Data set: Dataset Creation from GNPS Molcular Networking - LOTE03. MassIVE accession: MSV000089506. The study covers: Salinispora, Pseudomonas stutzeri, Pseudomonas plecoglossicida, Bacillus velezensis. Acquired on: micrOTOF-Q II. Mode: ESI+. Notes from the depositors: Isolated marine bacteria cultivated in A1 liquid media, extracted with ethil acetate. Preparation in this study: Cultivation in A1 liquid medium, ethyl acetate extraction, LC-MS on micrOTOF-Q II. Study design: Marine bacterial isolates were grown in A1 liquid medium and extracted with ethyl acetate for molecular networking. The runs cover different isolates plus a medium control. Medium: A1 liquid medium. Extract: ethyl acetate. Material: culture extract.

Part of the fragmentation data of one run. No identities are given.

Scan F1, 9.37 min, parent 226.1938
strong (>30%): 91.047 95.080 97.059 107.082
medium (5-30%): 93.063 96.084 98.060 105.068 109.097 112.071 113.059 119.083 121.090 125.059 135.081 149.131
weak (<5%): 108.084 110.090 111.076 117.066 131.083 138.052

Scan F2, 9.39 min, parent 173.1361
strong (>30%): 95.079 96.082
medium (5-30%): 92.054 93.066 97.897 102.053 103.039 104.063 105.068 109.105 112.020 113.023 113.098 115.052 115.873 116.045 117.088 118.059 119.078 129.062 131.089 133.090 144.091
weak (<5%): 113.903

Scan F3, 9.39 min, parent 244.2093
strong (>30%): 91.047 93.065 95.079 107.083
medium (5-30%): 96.084 97.061 105.067 109.095 111.078 113.059 115.056 116.102 117.066 119.084 121.098 123.080 128.105 135.083 149.131 153.089
weak (<5%): 92.049 94.066 99.072 100.066 106.074 108.084 110.098 125.070 126.051 129.096 131.082 133.096

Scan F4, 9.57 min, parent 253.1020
strong (>30%): 91.046 92.052 107.046 116.102
medium (5-30%): 102.027 108.048 120.043 121.047 129.044 130.039 132.048 136.074
weak (<5%): 93.058 100.070 109.102 112.055 115.047 119.035 178.077

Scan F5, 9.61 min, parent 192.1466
strong (>30%): 104.047 109.048
medium (5-30%): 91.041 92.041 94.060 95.078 96.073 102.048 102.094 103.046 105.056 106.060 107.084 108.041 110.048 111.048 116.063 116.099 118.063 119.037 121.092 122.060 126.044 130.065 134.058
weak (<5%): 117.057 119.089 133.107 146.074

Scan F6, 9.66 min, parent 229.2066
strong (>30%): 116.104
medium (5-30%): 95.079 97.063 100.072 107.083 109.098 111.080 114.088 121.098 123.113 125.121 128.105 149.132 167.145 184.172
weak (<5%): 93.062 105.068 119.082

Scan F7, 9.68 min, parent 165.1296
strong (>30%): 91.047 109.070
medium (5-30%): 94.054 95.082 105.082 110.125 115.047 117.057 120.083 121.040 133.105 134.071 135.097 139.077 149.121

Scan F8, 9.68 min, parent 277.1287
strong (>30%): 90.026 92.046 93.070 96.085 96.996 103.051 105.067 116.029 117.066 123.035 128.050 129.113 259.185 262.012 262.130 275.106
medium (5-30%): 91.033 104.046 109.050 116.097 119.018 127.102 132.066 139.078 142.034 156.051 176.074 258.063 258.192

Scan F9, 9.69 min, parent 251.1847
strong (>30%): 91.047 104.046 109.048 116.103 122.056 136.073
medium (5-30%): 92.048 105.059 107.053 110.054 117.052 118.062 120.044 134.055 234.149
weak (<5%): 126.053 133.044 137.074

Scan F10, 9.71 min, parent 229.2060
strong (>30%): 116.105
medium (5-30%): 93.063 95.079 97.060 100.071 107.083 109.099 111.080 114.089 121.098 125.125 128.104 149.133 167.143 184.171
weak (<5%): 91.046 119.082 123.112

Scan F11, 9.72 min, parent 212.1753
strong (>30%): 91.045 95.081 96.068 97.062 105.057 109.054 115.050 116.062 135.114
medium (5-30%): 75.872 92.046 93.062 94.065 98.055 100.980 104.044 107.092 108.123 110.068 110.121 111.077 113.065 114.046 114.086 117.059 119.072 120.087 121.097 122.082 123.075 124.077 125.074 128.090 133.094 137.121 154.069

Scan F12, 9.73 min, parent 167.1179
strong (>30%): 91.047 94.051 97.071 107.078 111.080 152.084
medium (5-30%): 93.067 95.056 105.090 109.068 113.054 115.042 128.055 137.087
weak (<5%): 97.922

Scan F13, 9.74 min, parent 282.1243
strong (>30%): 265.093
medium (5-30%): 91.047 97.053 99.076 105.066 109.053 120.042 125.102 128.051 130.067 132.079 263.184 264.072 264.199 266.097 282.125
weak (<5%): 94.057 95.079 96.079 98.058 107.079 108.040 111.066 114.053 115.043 117.060 119.044 133.095 221.066 250.064 280.158

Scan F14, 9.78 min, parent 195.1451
strong (>30%): 91.047 95.071 98.053 105.062 135.095
medium (5-30%): 92.048 93.065 94.062 94.959 96.067 97.051 103.049 106.054 107.055 108.081 109.062 110.102 112.089 116.092 117.030 121.078 122.084 127.084 134.051 179.126
weak (<5%): 105.133 115.009

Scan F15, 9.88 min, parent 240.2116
strong (>30%): 95.080 105.066 107.083 109.098 121.098
medium (5-30%): 91.048 93.063 96.083 103.049 110.098 115.046 119.085 122.101 131.083 145.103
weak (<5%): 92.049 97.072 108.089 123.091 125.083 127.076 128.060 130.031

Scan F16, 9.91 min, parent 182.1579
strong (>30%): 97.060 107.083 113.057 121.097 125.091
medium (5-30%): 91.046 93.063 95.078 96.076 105.065 109.074 110.058 112.072 115.051 119.081 123.093 124.109 131.094 138.126 139.111 166.129
weak (<5%): 114.053 116.058 149.098

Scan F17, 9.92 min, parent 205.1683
strong (>30%): 91.047 94.017 102.078 103.060 104.073 105.065 107.049 109.098 111.085 114.023 115.067 116.098 121.101 125.018 130.098 135.051 143.078 144.086 148.088
medium (5-30%): 90.968 101.036 106.060 118.879 119.075 127.946 128.046 128.158 129.068 140.181 190.085

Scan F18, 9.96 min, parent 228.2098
strong (>30%): 95.079 109.099
medium (5-30%): 91.049 93.065 96.084 97.069 99.074 101.063 105.069 107.081 110.106 111.113 114.094 116.103 119.081 121.100 123.097 133.103 137.094 149.134
weak (<5%): 94.061 103.047 113.061 115.069 134.105 135.113 155.109

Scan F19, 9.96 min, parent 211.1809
strong (>30%): 95.079 109.099
medium (5-30%): 91.046 93.062 96.081 98.063 100.075 105.070 107.078 108.082 110.100 111.081 115.055 117.067 119.081 120.082 122.081 123.081
weak (<5%): 81.063 92.066 95.006 97.069 99.084 102.038 104.046 106.071 112.072 121.090 124.072 134.106 138.111 140.055 147.113

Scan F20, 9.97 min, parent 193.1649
strong (>30%): 91.052 93.060 96.079 103.045 105.064 107.103 119.093
medium (5-30%): 94.028 94.069 95.062 97.053 99.066 102.038 104.058 106.094 108.016 109.093 110.094 111.900 114.939 121.095 123.085 132.051 133.103 147.116 148.081 177.130
weak (<5%): 94.870 116.020

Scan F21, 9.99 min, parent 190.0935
strong (>30%): 120.041
medium (5-30%): 91.050 92.038 93.074 99.023 104.045 105.076 106.067 107.077 108.043 113.052 115.053 117.058 121.037 121.155 128.102 130.039 131.063 144.082 146.073 148.115 174.088
weak (<5%): 128.931 136.076

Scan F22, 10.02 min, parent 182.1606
strong (>30%): 97.060 107.080 113.056 125.095
medium (5-30%): 91.045 93.066 95.078 105.067 109.090 121.098 123.110 139.108
weak (<5%): 96.073 98.050 108.084 167.102

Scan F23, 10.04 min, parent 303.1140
strong (>30%): 285.107 286.106
medium (5-30%): 91.044 95.080 96.084 105.062 109.097 253.080 267.166 287.118
weak (<5%): 93.052 103.048 107.106 115.054 119.070 121.093 130.061 147.117 268.217 284.116 288.045 288.120 301.195

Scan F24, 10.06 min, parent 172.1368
strong (>30%): 91.045 95.081 104.045 109.097 114.036
medium (5-30%): 95.016 103.068 106.971 111.092 128.055
weak (<5%): 117.068

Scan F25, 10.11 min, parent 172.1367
strong (>30%): 95.073 96.083 102.046 109.092 112.034
medium (5-30%): 91.982 105.067 123.119
weak (<5%): 117.068

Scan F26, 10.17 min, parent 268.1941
strong (>30%): 107.083 254.080
medium (5-30%): 91.045 93.056 96.042 96.076 97.059 98.064 104.050 105.072 106.069 107.017 109.042 112.065 113.055 114.043 115.055 117.067 120.037 121.058 122.073 123.105 127.054 132.039 133.044 134.095 135.127 136.076 139.049 141.073 142.115 143.077 223.183 249.070 255.089 266.133

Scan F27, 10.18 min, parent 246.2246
strong (>30%): 95.080 103.050 105.066 109.099 120.078
medium (5-30%): 91.048 93.064 96.085 97.084 107.081 110.102 111.082 114.089 119.082 121.095 133.099 137.101 141.089 175.146
weak (<5%): 94.068 100.068 101.055 104.053 106.066 108.086 113.032 115.053 118.065 123.101 125.092 135.113 138.091 173.129

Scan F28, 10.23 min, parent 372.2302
strong (>30%): 130.071 259.126 336.259 337.175 352.128 353.183 354.120 355.145 370.179
medium (5-30%): 99.040 101.060 105.061 107.041 108.037 109.082 117.066 120.039 124.084 142.054 255.083 260.197 265.078 277.028 290.223 292.212 312.085 313.128 318.243 321.180 327.194 336.109 338.068 338.247 354.251 356.091 356.194

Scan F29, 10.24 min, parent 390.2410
strong (>30%): 338.178 346.207 355.199 356.196 372.225 373.213
medium (5-30%): 95.004 95.075 103.048 105.057 107.082 113.056 120.040 121.047 130.068 144.074 271.199 278.098 283.108 296.160 311.171 319.170 320.167 328.202 329.196 330.187 331.200 337.188 339.167 347.221 354.271 370.165 371.196 374.222 375.195 388.161

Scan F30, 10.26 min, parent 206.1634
strong (>30%): 103.051 109.049 128.047 130.064
medium (5-30%): 91.040 104.048 108.044 110.056 117.057 118.063 122.057 129.046 131.068 136.074 144.079 146.066 150.091 154.066 172.079
weak (<5%): 102.041 115.053 120.051 123.061

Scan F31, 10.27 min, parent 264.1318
strong (>30%): 264.129
medium (5-30%): 94.032 96.049 105.066 108.042 121.048 122.056 123.064 148.062 196.069
weak (<5%): 91.048 95.037 100.074 103.052 106.039 107.036 109.048 110.048 112.005 119.032 120.045 124.054 128.101 133.040 134.042 135.051 136.059 139.024 140.031 149.066 150.059 152.058 153.030 164.009 181.044 197.070

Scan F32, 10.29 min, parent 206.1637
strong (>30%): 91.038 103.049 104.047 109.050 122.057 128.048 130.063
medium (5-30%): 92.036 95.031 102.041 105.053 106.061 108.042 110.058 116.053 117.056 118.060 123.064 129.051 131.067 134.058 136.075 146.066 150.086 154.061 172.078
weak (<5%): 94.057 115.055 120.039 126.056 127.058 144.082 148.075 190.087

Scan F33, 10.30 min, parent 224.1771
strong (>30%): 109.050 122.057
medium (5-30%): 91.038 104.047 108.042 110.054 117.055 118.062 123.064 134.060 136.074 150.092 206.161
weak (<5%): 105.060 126.052 130.063

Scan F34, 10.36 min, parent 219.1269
strong (>30%): 102.033 114.040 142.085
medium (5-30%): 93.058 95.080 97.062 100.088 103.035 105.050 109.103 111.077 115.093 117.049 120.049 129.059 131.053 132.043 134.065 148.070 149.143 150.845 183.942
weak (<5%): 101.085 125.082

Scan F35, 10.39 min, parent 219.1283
strong (>30%): 102.035 114.032 142.087
medium (5-30%): 93.067 95.043 98.042 103.052 105.062 110.063 116.105 117.067 131.054 132.053 133.047 143.089 149.066
weak (<5%): 113.958

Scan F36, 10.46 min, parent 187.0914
strong (>30%): 91.052 97.058 101.077 105.052 110.112 111.094 114.087 115.052 116.055 119.053 125.092 126.084 130.043
medium (5-30%): 86.094 92.037 93.061 94.062 100.074 102.034 107.065 108.094 111.030 120.045 123.084 130.169 142.938 146.051 147.118 159.089 160.028 169.126
weak (<5%): 110.053

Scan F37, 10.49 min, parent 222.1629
strong (>30%): 91.045 96.079 105.065 109.052 112.073 138.058
medium (5-30%): 92.049 94.049 95.032 95.078 98.055 103.046 104.046 106.063 107.066 108.038 110.066 111.064 113.070 115.048 117.046 118.057 119.084 120.066 121.097 122.055 128.063 129.079 133.059 134.083 135.078 144.078 150.177 197.115 198.881 206.160

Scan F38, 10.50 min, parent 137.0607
strong (>30%): 91.048 120.040
medium (5-30%): 92.050 93.067

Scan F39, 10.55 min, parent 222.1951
strong (>30%): 95.078 96.074 98.054 104.048 105.066 107.082 109.048 112.077 124.067
medium (5-30%): 64.015 84.074 91.047 93.070 97.066 102.048 103.048 105.008 106.069 108.033 110.059 115.054 116.050 117.053 118.062 121.106 122.058 123.100 128.056 131.069 134.081 136.078 138.052 152.103 153.078 165.060 206.162

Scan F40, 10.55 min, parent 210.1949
strong (>30%): 91.050 95.080
medium (5-30%): 93.065 96.080 98.048 100.066 104.048 105.070 107.079 109.103 112.027 113.053 114.086 115.050 116.048 121.090 123.065 124.073 133.090 135.111 137.085 149.095 151.108 152.078 175.146 194.187
weak (<5%): 90.044 92.054 97.063 98.097 106.074 119.087 139.078 147.126 155.058 176.138
